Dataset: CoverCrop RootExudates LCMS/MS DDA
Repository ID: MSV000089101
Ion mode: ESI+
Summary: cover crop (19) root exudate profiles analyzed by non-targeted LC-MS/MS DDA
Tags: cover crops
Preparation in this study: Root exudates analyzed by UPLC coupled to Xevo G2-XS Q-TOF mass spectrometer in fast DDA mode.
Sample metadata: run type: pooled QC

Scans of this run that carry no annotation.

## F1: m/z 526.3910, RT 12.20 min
71.0849|8
89.0604|28
97.0962|6
114.0551|58
114.0616|11
133.0864|25
168.1328|7
168.1429|6
175.0985|6
177.1186|18
192.9849|6
196.1303|100
196.1417|30
197.1343|16
199.0935|6
246.1652|8
253.1553|14
256.2529|6
270.1638|6
272.1214|10
272.2593|11
313.2761|34
314.2705|6
367.2853|15
388.2911|7
399.2954|12
442.3491|9
452.1448|10
469.2840|7
481.4446|7
485.1237|13
485.3587|23
486.3042|18
496.8201|11
508.4010|33
509.3937|10

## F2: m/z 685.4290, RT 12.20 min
59.0495|8
97.0696|8
116.0890|10
117.0916|19
120.9629|9
164.0097|8
175.1407|17
237.2305|18
239.1510|10
248.8777|10
255.1563|12
278.0944|8
377.2427|11
382.1806|9
392.2331|13
413.1704|13
436.8580|13
444.0905|12
450.2704|9
495.8213|9
523.4755|9
566.3617|8
570.7537|13
578.2078|20
584.3640|10
584.4095|16
585.3798|9
599.9029|15
604.0081|22
617.5912|8
643.4496|27
643.4684|25
651.4268|29
667.6481|12
685.4275|100

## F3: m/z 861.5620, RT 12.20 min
284.1904|3
369.2681|3
433.0663|4
442.2924|4
545.1902|5
551.2785|6
584.8815|9
586.9199|6
595.8753|6
604.2201|3
606.3746|4
606.3991|4
606.8867|4
614.8682|3
652.4275|15
658.1592|5
664.7517|5
677.8707|4
804.3978|10
817.6592|4
835.6370|3
844.4494|3
848.5866|3
861.5649|100

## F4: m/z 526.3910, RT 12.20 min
86.0600|7
89.0585|15
107.0732|6
114.0558|38
117.0273|6
129.0510|8
133.0820|13
133.0862|31
134.0905|7
171.0578|5
177.1138|23
196.1367|100
197.1429|14
214.1498|8
221.2249|8
238.0877|8
265.1488|27
269.1350|7
270.1778|28
307.0718|7
313.2473|8
313.2692|42
314.2806|15
371.7985|9
387.1924|6
427.3069|7
485.3193|5
485.3669|12
486.3115|5
491.3836|6
503.9793|6
508.4038|48
509.4071|54

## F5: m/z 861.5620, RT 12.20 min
403.3196|8
445.0820|11
455.1474|8
502.4250|8
546.2849|12
563.8557|10
563.8812|12
647.3176|11
657.1191|9
659.4799|27
676.4144|8
692.5919|10
699.4161|9
704.9450|9
743.6281|9
761.4772|11
774.0890|15
780.9749|11
785.4127|16
816.5002|8
817.4962|10
820.9653|8
827.6381|8
828.1899|11
846.5411|8
853.9803|13
861.5670|100

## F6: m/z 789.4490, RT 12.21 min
143.1077|3
233.1715|3
279.0596|2
327.2877|2
368.3040|4
446.2576|2
521.2944|5
558.3552|3
584.3783|4
588.2271|2
631.0626|4
650.4763|5
672.3834|3
697.9415|3
699.0598|2
705.4659|3
708.9613|3
722.5118|3
728.5803|3
732.4033|2
745.2512|3
748.4078|4
752.8140|4
760.4357|4
763.5278|3
789.4501|100

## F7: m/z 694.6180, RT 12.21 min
115.0912|10
155.1394|10
225.1378|6
250.1867|11
309.2803|100
310.2880|30
311.2436|6
311.2846|35
311.3023|60
312.2943|16
312.3059|6
340.1851|14
373.1672|8
416.3699|7
438.3053|9
471.3523|7
541.3779|11
579.3831|6
596.4517|6
606.3893|7
627.5120|16
645.7505|7
651.9366|7
659.4572|8
659.5561|11
672.9128|7

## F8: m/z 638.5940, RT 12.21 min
157.0919|15
157.1041|6
171.0913|6
219.1039|14
234.0807|7
267.1172|7
283.2657|100
283.2769|28
284.2623|13
309.2863|6
311.2860|44
311.2997|62
329.1182|21
361.2717|6
387.2722|8
429.2853|6
461.2824|11
503.1955|8
521.2607|22
539.9509|7
562.8705|6
582.8470|16
592.3464|12
598.3350|7
606.3875|13
616.0682|19
616.7440|14
621.8872|6
622.1292|6
624.0380|6

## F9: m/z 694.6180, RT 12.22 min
99.0787|6
147.1055|7
173.9295|6
174.1643|13
241.1278|8
266.2548|7
309.2761|100
310.2883|8
311.2993|94
312.2949|14
353.2693|7
397.3496|12
413.1423|20
435.4263|8
451.3325|7
495.2891|22
547.3243|8
548.1935|7
577.3227|13
578.3690|7
583.2958|9
602.8735|6
614.4571|13
641.4336|26
675.4155|11
688.9146|7

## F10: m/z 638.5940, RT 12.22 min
121.0626|5
157.0894|10
207.0792|6
208.8595|6
228.2076|7
254.2743|6
278.8307|6
283.2648|64
284.2616|6
284.2847|10
311.2948|100
312.3060|7
327.1301|11
327.1467|11
328.1630|6
342.0167|6
357.3598|6
366.0074|7
378.2947|6
382.2245|8
392.8886|6
488.3426|6
488.5425|12
519.0044|6
558.2162|6
562.8725|9
571.8727|13
587.4185|6
593.5533|6
603.4528|7
605.9002|6
616.3700|10
621.8975|6
622.4227|6
630.4595|7

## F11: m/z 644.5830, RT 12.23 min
95.0888|33
117.0901|100
157.1007|25
176.1397|29
183.0630|31
189.1298|37
189.1611|21
240.8743|21
255.1666|30
397.2002|33
407.3225|38
459.2416|31
461.9564|21
480.1508|31
489.4076|51
543.7777|22
562.3712|48
562.5257|31
562.9683|34
563.3597|42
577.3635|25
586.1065|35
630.0314|34

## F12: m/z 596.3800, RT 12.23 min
111.0774|11
117.0898|11
132.9903|12
135.0811|11
139.0793|11
198.8607|10
210.7846|11
243.9436|12
261.0682|10
269.2476|13
283.2757|12
288.2248|11
297.2875|23
305.1320|12
323.2004|12
397.1964|11
461.2818|10
502.7590|15
545.3691|10
548.8492|10
549.7686|23
551.2347|12
555.3206|13
562.3610|53
562.5111|10
562.8718|100
563.8105|11
579.5981|10
579.8466|16
596.3832|42

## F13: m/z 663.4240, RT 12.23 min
115.0849|4
117.0887|4
145.1202|4
160.8050|9
239.2596|6
309.1214|4
355.4196|4
378.9872|5
385.2887|5
387.1645|4
409.2514|4
489.2769|4
518.3419|4
518.8408|7
523.4601|25
523.4809|14
542.3355|4
577.3895|5
580.2314|4
591.4133|12
592.3622|4
596.3380|5
601.8045|6
608.3757|6
625.2239|4
628.4225|7
633.3143|4
640.7146|4
645.6360|7
663.4212|100

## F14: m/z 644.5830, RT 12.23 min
89.0587|4
133.0847|6
159.1462|7
166.0826|4
205.0526|6
276.1978|6
316.6848|5
319.1998|14
356.1150|6
414.2679|13
432.4380|5
442.2716|10
490.2633|9
519.3289|6
550.8111|4
559.2447|12
559.3540|5
559.3732|4
562.5219|14
563.5312|4
601.3559|5
606.3779|5
626.3514|4
628.4243|5
644.5892|100

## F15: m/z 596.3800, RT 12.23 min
147.1174|17
164.1410|16
197.0716|19
220.1667|18
220.1772|27
296.2007|18
304.1172|16
304.9030|27
340.2080|27
345.1503|28
365.0793|18
392.2339|19
399.2675|29
422.3273|17
426.3686|56
428.1251|22
461.3085|47
465.7504|19
474.8061|19
478.8069|17
496.8586|38
540.3524|25
547.6793|25
562.3776|100
562.8665|18
563.3604|47
578.5797|38
579.4020|31

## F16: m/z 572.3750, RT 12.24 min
67.0575|18
109.1010|24
173.1348|35
203.0657|14
255.1516|15
256.8627|15
274.1347|15
280.1418|15
289.1644|16
314.2010|15
333.1794|14
336.1086|18
384.1616|15
389.2432|45
401.2708|15
454.2834|19
475.3529|22
488.2138|14
495.9848|18
531.2247|32
536.4180|14
540.3596|38
548.8530|38
563.3828|18
572.3728|100

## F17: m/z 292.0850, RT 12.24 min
91.0557|100
121.0275|27
136.1197|34
151.0452|25
162.0620|53
162.1301|29
181.0630|34
185.0571|29
207.1016|30
223.1249|30
234.1431|25
247.2000|25
250.9678|38
251.0439|26
257.1984|62
263.0774|36
276.0793|29
277.0903|67
277.1801|34
278.1002|56
278.1853|25

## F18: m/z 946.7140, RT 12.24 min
99.0790|7
99.0866|7
115.0761|8
117.0854|8
133.0658|6
133.0760|6
133.0837|11
157.1122|9
157.1220|42
158.1109|6
158.1250|8
161.1179|16
177.1131|10
215.1667|29
233.1817|9
260.1632|5
265.1562|6
313.3070|5
353.2120|7
358.3552|6
501.1875|6
518.3310|18
523.2625|6
677.3534|8
702.5092|8
735.4943|6
792.5049|6
804.0099|6
838.5628|6
866.7402|7
880.0928|6
885.3237|7
900.3236|14
929.6862|17
930.6858|6
946.7126|100

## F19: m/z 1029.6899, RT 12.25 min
80.9506|2
127.1267|2
381.0053|2
400.1662|3
604.4200|2
668.7174|2
694.7625|3
695.5590|2
699.2952|2
774.0016|2
824.9815|2
827.5142|2
831.1832|2
845.3196|2
890.0367|4
903.5406|2
919.0532|2
942.8812|2
972.6002|2
981.4942|2
1011.6000|3
1012.1328|4
1020.2219|3
1021.0495|2
1021.4950|8
1024.8755|3
1029.6780|100

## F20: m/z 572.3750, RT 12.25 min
107.0470|34
123.0831|58
191.1050|37
245.2213|29
256.0774|36
259.2219|33
299.1629|38
301.0908|33
313.1099|30
316.9293|29
316.9587|34
317.0572|64
327.2121|36
348.2074|42
359.8170|45
382.2718|34
389.2622|30
402.2613|100
409.8683|37
424.2684|45
435.2260|36
442.3513|36
461.2544|34
482.3327|40
487.0323|33
487.2116|33
505.3507|45
506.3432|42
527.3690|49
531.1320|32
532.3743|59
554.5079|44
559.6077|32
572.3823|45

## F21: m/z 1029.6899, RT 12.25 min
273.1059|9
463.3360|9
583.1197|13
596.2239|12
645.4258|20
703.9121|12
897.2697|11
917.0387|10
985.6948|12
988.5071|10
990.0259|10
1022.1238|9
1029.7013|100

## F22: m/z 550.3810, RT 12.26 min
93.0694|9
139.0066|7
165.0997|6
165.1583|4
196.8793|5
197.0721|5
210.1099|5
236.2360|5
239.1272|5
295.1571|5
334.3646|6
367.9663|6
387.2268|5
402.2694|5
414.2959|9
464.2747|11
469.2519|5
481.0386|5
493.3190|6
506.4318|5
509.2711|5
514.2741|6
550.3851|100

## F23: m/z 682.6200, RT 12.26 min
80.0532|2
117.0520|2
129.0513|2
133.0855|4
210.1496|2
216.9156|2
267.1581|2
283.2692|3
284.2676|4
297.2824|22
297.2961|10
298.2844|5
311.2975|13
312.2861|3
312.2949|11
319.6708|2
369.3868|2
394.1124|2
414.7430|2
436.3480|3
467.2774|5
496.8364|2
543.3013|2
550.0709|3
563.0375|3
633.9118|2
651.8777|3
661.4020|4
665.4739|2
682.6276|100

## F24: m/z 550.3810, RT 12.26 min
109.1060|21
114.0543|20
115.1155|100
132.1023|19
133.0866|55
135.1120|21
138.0942|20
152.1097|32
162.9988|29
163.1060|19
165.0203|24
178.1250|29
185.0888|39
187.0828|20
209.0798|20
210.1051|37
210.1168|51
226.2565|20
265.1622|25
320.1371|20
400.1146|31
444.7931|48
507.2977|21
510.2152|37
523.4509|20
532.4470|25
533.3234|50
539.7877|19
541.3539|20

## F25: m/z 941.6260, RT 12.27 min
68.0335|1
374.2491|1
474.8172|1
483.0805|1
522.3773|1
559.4364|2
592.0617|2
626.8346|1
665.4337|1
674.4800|1
678.1821|1
719.4847|1
769.9823|1
844.5757|1
852.2775|1
895.7203|1
896.6003|1
920.5278|1
924.3397|1
924.6797|1
937.0684|1
941.6187|100

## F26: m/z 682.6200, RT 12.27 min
69.0625|7
85.0657|8
143.0460|8
159.1370|12
169.0438|7
173.1412|8
208.1277|6
210.1528|32
238.1842|19
239.1843|6
241.2635|10
283.2587|7
297.2721|27
297.2833|47
298.2719|6
298.2882|15
311.2799|29
311.2951|100
312.3010|26
312.3087|11
316.2382|6
322.2010|6
340.8719|7
346.1616|6
370.3737|6
404.3670|7
427.2623|6
427.3116|14
440.2609|7
469.3483|7
474.3076|6
482.6562|7
494.4923|8
535.4282|6
660.4144|8
671.5971|7

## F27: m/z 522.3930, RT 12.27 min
71.0921|11
78.9805|5
89.0632|14
95.0874|6
111.0440|25
125.1379|5
128.0707|37
129.0735|6
129.0865|7
133.0889|5
146.0588|5
182.1582|20
202.1151|6
210.1466|100
210.1559|51
211.1507|19
228.1586|17
309.2318|6
314.2715|7
351.4341|7
356.6530|5
387.2187|5
396.2915|5
423.3131|23
435.2912|8
444.2535|6
463.3714|5
467.2440|5
475.3597|6
477.3189|8
481.2278|7
481.3162|10
487.8220|5
488.3264|11
504.4091|20
505.2585|11

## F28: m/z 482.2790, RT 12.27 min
59.0492|27
80.0570|35
89.0557|18
89.0609|57
101.0593|16
134.0915|29
137.0652|23
146.0910|20
171.1018|35
195.1377|18
215.1195|21
233.1553|18
248.9647|20
283.1773|21
304.2320|26
315.1586|21
329.1739|22
329.1879|48
357.1420|17
375.3347|54
375.9649|24
382.2933|18
397.2077|22
401.3082|18
422.9760|45
425.1316|18
437.2415|18
437.4037|25
438.1406|45
441.1367|22
441.2014|18
441.2997|87
442.2881|21
442.3089|100
442.3423|18
452.8104|26

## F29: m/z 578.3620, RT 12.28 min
101.0967|25
105.0630|28
117.0937|31
156.0924|26
183.0242|24
194.1230|22
205.1512|23
207.1863|75
225.9785|21
245.2491|60
280.1487|20
336.1746|25
373.3156|100
387.2362|23
408.6709|20
409.1254|23
433.2697|25
437.2736|21
447.7593|26
487.1644|32
488.0445|23
533.3374|20
537.4013|26
556.6834|46

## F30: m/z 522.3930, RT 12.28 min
128.0673|5
128.0739|16
129.0755|9
160.0985|6
182.1568|32
210.1495|100
211.1530|15
213.1557|5
224.1278|6
228.1624|7
284.1923|9
378.2415|4
390.8965|4
401.2424|5
403.2433|10
421.1123|4
504.4097|5
505.4179|6
